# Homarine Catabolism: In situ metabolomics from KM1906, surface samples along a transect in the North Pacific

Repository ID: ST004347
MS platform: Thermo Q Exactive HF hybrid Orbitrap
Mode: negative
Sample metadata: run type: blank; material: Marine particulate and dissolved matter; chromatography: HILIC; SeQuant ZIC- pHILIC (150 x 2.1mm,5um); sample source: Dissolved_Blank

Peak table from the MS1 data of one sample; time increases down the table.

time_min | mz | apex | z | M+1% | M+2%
7.35 | 118.040 | 2.2e5 | - | - | -
7.35 | 150.067 | 2.1e5 | - | - | -
7.35 | 121.051 | 2.1e5 | - | - | -
7.35 | 186.078 | 1.9e5 | - | - | -
7.35 | 130.040 | 1.8e5 | - | - | -
7.35 | 159.067 | 1.7e5 | - | - | -
7.35 | 198.079 | 1.5e5 | - | - | -
7.35 | 144.056 | 1.3e5 | - | - | -
7.35 | 107.024 | 1.2e5 | - | - | -
7.35 | 162.067 | 1.1e5 | - | - | -
7.35 | 146.072 | 9.4e4 | - | - | -
7.35 | 473.283 | 6.7e4 | - | - | -
7.35 | 161.046 | 6.4e4 | - | - | -
7.35 | 119.061 | 6.1e4 | - | - | -
7.35 | 82.960 | 5.6e4 | - | - | -
7.37 | 112.998 | 8.7e4 | - | - | -
7.38 | 283.630 | 6.9e4 | - | - | -
7.38 | 91.980 | 5.5e4 | - | - | -
7.40 | 125.035 | 7.1e4 | - | - | -
7.40 | 110.024 | 6.0e4 | - | - | -
7.41 | 61.017 | 3.4e5 | - | - | -
7.41 | 212.241 | 1.6e5 | - | - | -
7.41 | 212.018 | 1.5e5 | - | - | -
7.41 | 146.024 | 5.1e4 | - | - | -
7.43 | 211.912 | 3.3e5 | - | - | -
7.44 | 212.235 | 3.1e5 | - | - | -
7.44 | 68.013 | 2.8e5 | - | - | -
7.44 | 134.035 | 2.6e5 | - | - | -
7.44 | 136.051 | 2.4e5 | - | - | -
7.44 | 148.051 | 2.4e5 | - | - | -
7.44 | 122.035 | 2.3e5 | - | - | -
7.44 | 163.062 | 2.1e5 | - | - | -
7.44 | 111.055 | 2.1e5 | - | - | -
7.44 | 124.051 | 2.0e5 | - | - | -
7.44 | 110.035 | 1.8e5 | - | - | -
7.44 | 147.067 | 1.7e5 | - | - | -
7.44 | 121.040 | 1.1e5 | - | - | -
7.44 | 93.008 | 9.8e4 | - | - | -
7.44 | 93.019 | 9.2e4 | - | - | -
7.44 | 169.098 | 8.0e4 | - | - | -
7.46 | 176.035 | 4.8e4 | - | - | -
7.47 | 239.140 | 1.0e5 | - | - | -
7.50 | 158.016 | 5.7e4 | - | - | -
7.52 | 178.072 | 2.0e5 | - | - | -
7.52 | 135.035 | 8.0e4 | - | - | -
7.52 | 124.023 | 3.8e4 | - | - | -
7.53 | 130.040 | 1.9e5 | - | - | -
7.53 | 131.035 | 1.8e5 | - | - | -
7.53 | 118.040 | 1.7e5 | - | - | -
7.55 | 116.071 | 1.4e5 | - | - | -
7.55 | 142.050 | 6.6e4 | - | - | -
7.55 | 72.992 | 5.9e4 | - | - | -
7.56 | 68.013 | 2.0e5 | - | - | -
7.56 | 109.941 | 5.4e4 | - | - | -
7.58 | 167.057 | 9.0e4 | - | - | -
7.58 | 114.934 | 6.7e4 | - | - | -
7.58 | 208.934 | 6.6e4 | - | - | -
7.58 | 93.019 | 5.5e4 | - | - | -
7.61 | 61.017 | 3.2e5 | - | - | -
7.61 | 176.929 | 5.7e4 | - | - | -
7.64 | 292.062 | 1.5e5 | - | - | -
7.64 | 218.963 | 8.3e4 | - | - | -
7.64 | 283.630 | 6.3e4 | - | - | -
7.64 | 117.019 | 5.4e4 | - | - | -
7.64 | 284.268 | 4.8e4 | - | - | -
7.64 | 196.937 | 4.8e4 | - | - | -
7.66 | 158.016 | 4.4e4 | - | - | -
7.67 | 258.081 | 1.4e5 | - | - | -
7.67 | 195.906 | 1.3e5 | - | - | -
7.67 | 337.907 | 1.0e5 | - | - | -
7.67 | 131.084 | 9.0e4 | - | - | -
7.67 | 129.055 | 8.7e4 | - | - | -
7.67 | 171.139 | 7.4e4 | - | - | -
7.67 | 256.915 | 5.4e4 | - | - | -
7.67 | 124.025 | 4.1e4 | - | - | -
7.69 | 155.009 | 6.3e4 | - | - | -
7.69 | 124.050 | 4.7e4 | - | - | -
7.70 | 165.030 | 1.6e5 | - | - | -
7.70 | 234.922 | 8.9e4 | - | - | -
7.70 | 168.050 | 7.8e4 | - | - | -
7.70 | 322.887 | 5.3e4 | - | - | -
7.72 | 140.985 | 1.2e5 | - | - | -
7.72 | 188.035 | 6.1e4 | - | - | -
7.72 | 204.913 | 4.5e4 | - | - | -
7.73 | 272.884 | 4.4e4 | - | - | -
7.75 | 82.040 | 3.4e5 | - | - | -
7.75 | 136.051 | 3.3e5 | - | - | -
7.75 | 131.036 | 2.8e5 | - | - | -
7.75 | 148.051 | 2.8e5 | - | - | -
7.75 | 134.035 | 2.8e5 | - | - | -
7.75 | 82.029 | 2.8e5 | - | - | -
7.75 | 163.062 | 2.6e5 | - | - | -
7.75 | 120.056 | 2.5e5 | - | - | -
7.75 | 107.024 | 2.2e5 | - | - | -
7.75 | 65.997 | 2.1e5 | - | - | -
7.75 | 130.040 | 2.1e5 | - | - | -
7.75 | 123.056 | 2.1e5 | - | - | -
7.75 | 105.045 | 2.0e5 | - | - | -
7.75 | 186.078 | 1.9e5 | - | - | -
7.75 | 171.067 | 1.8e5 | - | - | -
7.75 | 110.035 | 1.8e5 | - | - | -
7.75 | 159.067 | 1.7e5 | - | - | -
7.75 | 111.055 | 1.7e5 | - | - | -
7.75 | 138.066 | 1.7e5 | - | - | -
7.75 | 133.051 | 1.6e5 | - | - | -
7.75 | 111.019 | 1.5e5 | - | - | -
7.75 | 121.040 | 1.1e5 | - | - | -
7.75 | 173.083 | 1.0e5 | - | - | -
7.75 | 120.045 | 6.9e4 | - | - | -
7.78 | 215.082 | 5.3e4 | - | - | -
7.81 | 215.068 | 5.2e4 | - | - | -
7.81 | 93.017 | 3.9e4 | - | - | -
7.83 | 173.994 | 1.4e5 | - | - | -
7.83 | 336.899 | 9.8e4 | - | - | -
7.84 | 128.034 | 1.6e5 | - | - | -
7.84 | 189.030 | 1.5e5 | - | - | -
7.84 | 174.987 | 1.2e5 | - | - | -
7.84 | 234.966 | 1.1e5 | - | - | -
7.84 | 103.039 | 6.6e4 | - | - | -
7.86 | 114.019 | 2.3e5 | - | - | -
7.86 | 137.024 | 1.7e5 | - | - | -
7.86 | 122.975 | 6.7e4 | - | - | -
7.87 | 114.934 | 4.3e4 | - | - | -
7.89 | 346.957 | 1.6e5 | - | - | -
7.89 | 144.066 | 7.8e4 | - | - | -
7.89 | 208.934 | 7.6e4 | - | - | -
7.89 | 336.328 | 4.8e4 | - | - | -
7.90 | 194.973 | 1.8e5 | - | - | -
7.92 | 96.959 | 6.7e4 | - | - | -
7.92 | 88.003 | 5.2e4 | - | - | -
7.95 | 94.029 | 3.0e5 | - | - | -
7.97 | 61.017 | 3.4e5 | - | - | -
7.97 | 212.240 | 1.3e5 | - | - | -
7.97 | 152.986 | 1.2e5 | - | - | -
7.97 | 93.020 | 1.0e5 | - | - | -
7.97 | 181.025 | 6.8e4 | - | - | -
7.97 | 87.008 | 6.3e4 | - | - | -
7.98 | 73.028 | 2.9e5 | - | - | -
7.98 | 171.139 | 9.0e4 | - | - | -
7.98 | 204.030 | 6.4e4 | - | - | -
7.98 | 63.961 | 6.0e4 | - | - | -
7.98 | 215.083 | 5.8e4 | - | - | -
8.00 | 206.046 | 1.0e5 | - | - | -
8.00 | 283.630 | 7.0e4 | - | - | -
8.01 | 86.024 | 1.4e5 | - | - | -
8.01 | 206.101 | 1.1e5 | - | - | -
8.01 | 139.051 | 9.5e4 | - | - | -
8.03 | 115.076 | 3.4e5 | - | - | -
8.03 | 145.051 | 3.1e5 | - | - | -
8.03 | 82.040 | 2.8e5 | - | - | -
8.03 | 65.013 | 2.7e5 | - | - | -
8.03 | 92.024 | 2.6e5 | - | - | -
8.03 | 82.029 | 2.3e5 | - | - | -
8.03 | 148.051 | 2.3e5 | - | - | -
8.03 | 157.051 | 2.1e5 | - | - | -
8.03 | 118.040 | 2.1e5 | - | - | -
8.03 | 136.051 | 1.6e5 | - | - | -
8.03 | 95.024 | 1.6e5 | - | - | -
8.03 | 133.051 | 1.5e5 | - | - | -
8.03 | 186.078 | 1.4e5 | - | - | -
8.03 | 150.067 | 1.3e5 | - | - | -
8.03 | 147.067 | 1.3e5 | - | - | -
8.03 | 111.055 | 8.4e4 | - | - | -
8.03 | 177.078 | 8.0e4 | - | - | -
8.03 | 170.996 | 7.7e4 | - | - | -
8.03 | 124.050 | 7.4e4 | - | - | -
8.04 | 212.236 | 2.4e5 | - | - | -
8.04 | 61.037 | 6.3e4 | - | - | -
8.06 | 272.884 | 9.0e4 | - | - | -
8.06 | 137.986 | 5.8e4 | - | - | -
8.06 | 370.869 | 5.0e4 | - | - | -
8.08 | 233.924 | 1.3e5 | - | - | -
8.08 | 312.900 | 8.9e4 | - | - | -
8.08 | 336.328 | 7.0e4 | - | - | -
8.08 | 294.904 | 5.0e4 | - | - | -
8.09 | 94.029 | 2.2e5 | - | - | -
8.09 | 332.885 | 7.9e4 | - | - | -
8.09 | 123.980 | 5.5e4 | - | - | -
8.11 | 283.630 | 7.3e4 | - | - | -
8.11 | 91.980 | 4.1e4 | - | - | -
8.12 | 146.097 | 6.6e4 | - | - | -
8.15 | 292.892 | 2.2e5 | - | - | -
8.15 | 61.116 | 2.0e5 | - | - | -
8.15 | 258.922 | 7.2e4 | - | - | -
8.15 | 354.867 | 6.8e4 | - | - | -
8.15 | 87.008 | 6.0e4 | - | - | -
8.17 | 139.998 | 9.6e4 | - | - | -
8.17 | 195.939 | 8.1e4 | - | - | -
8.18 | 211.912 | 3.4e5 | - | - | -
8.18 | 212.236 | 2.7e5 | - | - | -
8.18 | 143.107 | 2.3e5 | - | - | -
8.18 | 212.240 | 8.5e4 | - | - | -
8.18 | 293.177 | 7.0e4 | - | - | -
8.22 | 170.028 | 5.9e4 | - | - | -
8.23 | 103.998 | 2.0e5 | - | - | -
8.23 | 102.055 | 1.5e5 | - | - | -
8.23 | 174.962 | 9.5e4 | - | - | -
8.23 | 117.019 | 7.0e4 | - | - | -
8.23 | 63.961 | 7.0e4 | - | - | -
8.25 | 176.929 | 8.7e4 | - | - | -
8.25 | 61.036 | 7.9e4 | - | - | -
8.25 | 211.067 | 4.9e4 | - | - | -
8.28 | 161.035 | 1.7e5 | - | - | -
8.29 | 212.017 | 1.5e5 | - | - | -
8.29 | 311.902 | 8.4e4 | - | - | -
8.29 | 473.284 | 7.2e4 | - | - | -
8.31 | 120.056 | 3.3e5 | - | - | -
8.31 | 105.045 | 3.1e5 | - | - | -
8.31 | 134.035 | 1.9e5 | - | - | -
8.31 | 136.051 | 1.9e5 | - | - | -
8.31 | 122.071 | 8.4e4 | - | - | -
8.31 | 88.003 | 8.3e4 | - | - | -
8.31 | 146.097 | 8.1e4 | - | - | -
8.31 | 124.027 | 5.1e4 | - | - | -
8.32 | 222.915 | 7.3e4 | - | - | -
8.34 | 117.091 | 1.4e5 | - | - | -
8.34 | 78.966 | 1.1e5 | - | - | -
8.34 | 178.014 | 1.0e5 | - | - | -
8.34 | 332.885 | 8.9e4 | - | - | -
8.35 | 188.035 | 1.9e5 | - | - | -
8.35 | 312.012 | 5.9e4 | - | - | -
8.39 | 153.039 | 2.2e5 | - | - | -
8.39 | 311.986 | 1.0e5 | - | - | -
8.40 | 156.943 | 1.5e5 | - | - | -
8.40 | 322.887 | 7.9e4 | - | - | -
8.42 | 175.021 | 7.3e4 | - | - | -
8.42 | 135.970 | 6.3e4 | - | - | -
8.43 | 114.933 | 5.8e4 | - | - | -
8.45 | 81.045 | 1.4e5 | - | - | -
8.45 | 99.019 | 7.3e4 | - | - | -
8.46 | 148.051 | 1.8e5 | - | - | -
8.46 | 177.078 | 8.6e4 | - | - | -
8.46 | 206.163 | 6.8e4 | - | - | -
8.48 | 256.880 | 9.1e4 | - | - | -
8.49 | 65.013 | 2.7e5 | - | - | -
8.49 | 68.013 | 2.2e5 | - | - | -
8.49 | 82.029 | 2.1e5 | - | - | -
8.49 | 110.035 | 1.5e5 | - | - | -
8.49 | 134.035 | 1.5e5 | - | - | -
8.49 | 65.997 | 1.3e5 | - | - | -
8.52 | 212.235 | 2.9e5 | - | - | -
8.52 | 302.683 | 1.6e5 | - | - | -
8.52 | 241.926 | 8.7e4 | - | - | -
8.54 | 180.827 | 2.2e5 | - | - | -
8.54 | 304.681 | 1.6e5 | - | - | -
8.54 | 306.679 | 1.2e5 | - | - | -
8.54 | 276.864 | 8.6e4 | - | - | -
8.54 | 176.904 | 7.4e4 | - | - | -
8.54 | 274.867 | 7.1e4 | - | - | -
8.54 | 118.910 | 7.1e4 | - | - | -
8.54 | 226.873 | 5.0e4 | - | - | -
8.56 | 184.823 | 1.8e5 | - | - | -
8.56 | 255.882 | 1.4e5 | - | - | -
8.56 | 163.896 | 1.2e5 | - | - | -
8.56 | 168.050 | 7.4e4 | - | - | -
8.57 | 253.884 | 1.5e5 | - | - | -
8.57 | 165.894 | 1.2e5 | - | - | -
8.57 | 308.677 | 6.5e4 | - | - | -
8.59 | 135.970 | 7.0e4 | - | - | -
8.60 | 174.906 | 6.1e4 | - | - | -
8.62 | 120.908 | 8.8e4 | - | - | -
8.62 | 239.928 | 5.8e4 | - | - | -
8.62 | 87.008 | 5.0e4 | - | - | -
8.63 | 100.039 | 6.1e4 | - | - | -
8.65 | 68.013 | 2.9e5 | - | - | -
8.65 | 92.024 | 2.8e5 | - | - | -
8.65 | 136.051 | 2.6e5 | - | - | -
8.65 | 120.056 | 2.3e5 | - | - | -
8.65 | 82.040 | 2.2e5 | - | - | -
8.65 | 134.035 | 2.0e5 | - | - | -
8.65 | 130.040 | 2.0e5 | - | - | -
8.65 | 105.045 | 1.9e5 | - | - | -
8.65 | 171.067 | 1.8e5 | - | - | -
8.65 | 131.036 | 1.8e5 | - | - | -
8.65 | 122.035 | 1.7e5 | - | - | -
8.65 | 107.024 | 1.7e5 | - | - | -
8.65 | 150.067 | 1.6e5 | - | - | -
8.65 | 124.051 | 1.6e5 | - | - | -
8.65 | 95.024 | 1.3e5 | - | - | -
8.65 | 86.024 | 1.1e5 | - | - | -
8.65 | 66.009 | 1.1e5 | - | - | -
8.65 | 175.062 | 1.0e5 | - | - | -
8.65 | 137.035 | 9.5e4 | - | - | -
8.65 | 173.046 | 7.5e4 | - | - | -
8.65 | 93.008 | 7.4e4 | - | - | -
8.65 | 198.079 | 6.6e4 | - | - | -
8.65 | 144.056 | 6.6e4 | - | - | -
8.65 | 169.849 | 6.0e4 | - | - | -
8.65 | 169.098 | 5.6e4 | - | - | -
8.66 | 115.076 | 3.2e5 | - | - | -
8.66 | 128.034 | 2.1e5 | - | - | -
8.66 | 93.018 | 1.3e5 | - | - | -
8.66 | 112.998 | 7.7e4 | - | - | -
8.66 | 408.839 | 7.3e4 | - | - | -
8.66 | 110.024 | 6.9e4 | - | - | -
8.68 | 170.027 | 6.6e4 | - | - | -
8.69 | 111.055 | 1.3e5 | - | - | -
8.69 | 227.058 | 1.2e5 | - | - | -
8.69 | 110.035 | 1.1e5 | - | - | -
8.69 | 135.035 | 7.5e4 | - | - | -
8.69 | 283.630 | 7.1e4 | - | - | -
8.73 | 101.060 | 2.2e5 | - | - | -
8.74 | 118.040 | 1.6e5 | - | - | -
8.74 | 115.039 | 1.3e5 | - | - | -
8.74 | 93.019 | 8.4e4 | - | - | -
8.74 | 124.028 | 5.0e4 | - | - | -
8.76 | 212.877 | 1.9e5 | - | - | -
8.76 | 176.929 | 9.7e4 | - | - | -
8.76 | 96.959 | 7.4e4 | - | - | -
8.76 | 74.024 | 6.8e4 | - | - | -
8.77 | 148.051 | 1.8e5 | - | - | -
8.77 | 98.024 | 1.8e5 | - | - | -
8.77 | 138.067 | 1.2e5 | - | - | -
8.77 | 147.067 | 1.0e5 | - | - | -
8.79 | 123.056 | 1.6e5 | - | - | -
8.79 | 157.051 | 1.6e5 | - | - | -
8.79 | 159.067 | 1.3e5 | - | - | -
8.79 | 162.067 | 1.0e5 | - | - | -
8.79 | 146.072 | 9.5e4 | - | - | -
8.79 | 108.019 | 8.3e4 | - | - | -
8.79 | 61.037 | 7.0e4 | - | - | -
8.79 | 149.046 | 6.7e4 | - | - | -
8.79 | 206.163 | 6.4e4 | - | - | -
8.79 | 358.881 | 6.3e4 | - | - | -
8.81 | 123.983 | 6.2e4 | - | - | -
8.82 | 124.121 | 1.3e5 | - | - | -
8.82 | 157.012 | 9.5e4 | - | - | -
8.82 | 152.035 | 9.2e4 | - | - | -
8.82 | 146.024 | 4.9e4 | - | - | -
8.84 | 163.062 | 1.7e5 | - | - | -
8.84 | 186.078 | 1.2e5 | - | - | -
8.84 | 125.035 | 8.7e4 | - | - | -
8.84 | 215.082 | 5.9e4 | - | - | -
8.85 | 121.051 | 2.0e5 | - | - | -
8.85 | 312.899 | 5.0e4 | - | - | -
8.87 | 170.996 | 5.9e4 | - | - | -
8.88 | 294.904 | 1.1e5 | - | - | -
8.90 | 146.965 | 7.2e4 | - | - | -
8.91 | 165.981 | 1.4e5 | - | - | -
8.93 | 169.098 | 7.5e4 | - | - | -
8.93 | 123.961 | 4.3e4 | - | - | -
8.95 | 234.933 | 2.5e5 | - | - | -
8.95 | 95.975 | 1.7e5 | - | - | -
8.95 | 313.932 | 1.2e5 | - | - | -
8.95 | 61.036 | 8.5e4 | - | - | -
8.95 | 221.155 | 5.9e4 | - | - | -
8.96 | 228.932 | 2.7e5 | - | - | -
8.96 | 228.033 | 8.4e4 | - | - | -
8.96 | 298.914 | 7.2e4 | - | - | -
8.98 | 227.065 | 1.1e5 | - | - | -
8.98 | 146.097 | 7.4e4 | - | - | -
8.98 | 215.083 | 6.2e4 | - | - | -
8.99 | 212.132 | 1.6e5 | - | - | -
8.99 | 167.997 | 1.1e5 | - | - | -
8.99 | 148.051 | 8.9e4 | - | - | -
9.01 | 256.915 | 1.0e5 | - | - | -
9.01 | 167.057 | 9.3e4 | - | - | -
9.01 | 358.881 | 6.0e4 | - | - | -
9.02 | 311.902 | 8.4e4 | - | - | -
9.02 | 258.921 | 6.8e4 | - | - | -
9.02 | 137.035 | 5.0e4 | - | - | -
9.04 | 188.939 | 2.8e5 | - | - | -
9.04 | 322.887 | 9.1e4 | - | - | -
9.04 | 204.913 | 8.9e4 | - | - | -
9.05 | 99.019 | 1.1e5 | - | - | -
9.07 | 116.034 | 1.9e5 | - | - | -
9.07 | 171.139 | 8.5e4 | - | - | -
9.07 | 272.884 | 7.5e4 | - | - | -
9.09 | 111.019 | 2.1e5 | - | - | -
9.09 | 74.993 | 5.8e4 | - | - | -
9.09 | 254.907 | 5.4e4 | - | - | -
9.12 | 61.017 | 3.0e5 | - | - | -
9.12 | 212.018 | 1.3e5 | - | - | -
9.12 | 212.235 | 1.1e5 | - | - | -
9.12 | 283.630 | 7.4e4 | - | - | -
9.13 | 242.046 | 1.0e5 | - | - | -
9.13 | 354.867 | 8.7e4 | - | - | -
9.13 | 200.945 | 5.6e4 | - | - | -
9.15 | 155.946 | 1.7e5 | - | - | -
9.15 | 121.099 | 8.1e4 | - | - | -
9.16 | 96.984 | 1.5e5 | - | - | -
9.16 | 300.905 | 1.5e5 | - | - | -
9.16 | 195.939 | 9.9e4 | - | - | -
9.16 | 174.962 | 9.8e4 | - | - | -
9.16 | 332.885 | 9.6e4 | - | - | -
9.16 | 67.029 | 7.3e4 | - | - | -
9.18 | 195.906 | 1.0e5 | - | - | -
9.18 | 258.921 | 9.8e4 | - | - | -
9.18 | 358.882 | 6.2e4 | - | - | -
9.18 | 262.908 | 6.0e4 | - | - | -
9.18 | 164.035 | 6.0e4 | - | - | -
9.20 | 156.954 | 2.3e5 | - | - | -
9.20 | 88.003 | 7.5e4 | - | - | -
9.20 | 168.050 | 7.1e4 | - | - | -
9.21 | 272.884 | 7.4e4 | - | - | -
9.21 | 114.019 | 6.0e4 | - | - | -
9.23 | 135.044 | 6.5e4 | - | - | -
9.24 | 188.035 | 1.2e5 | - | - | -
9.24 | 184.968 | 1.0e5 | - | - | -
9.24 | 124.052 | 8.5e4 | - | - | -
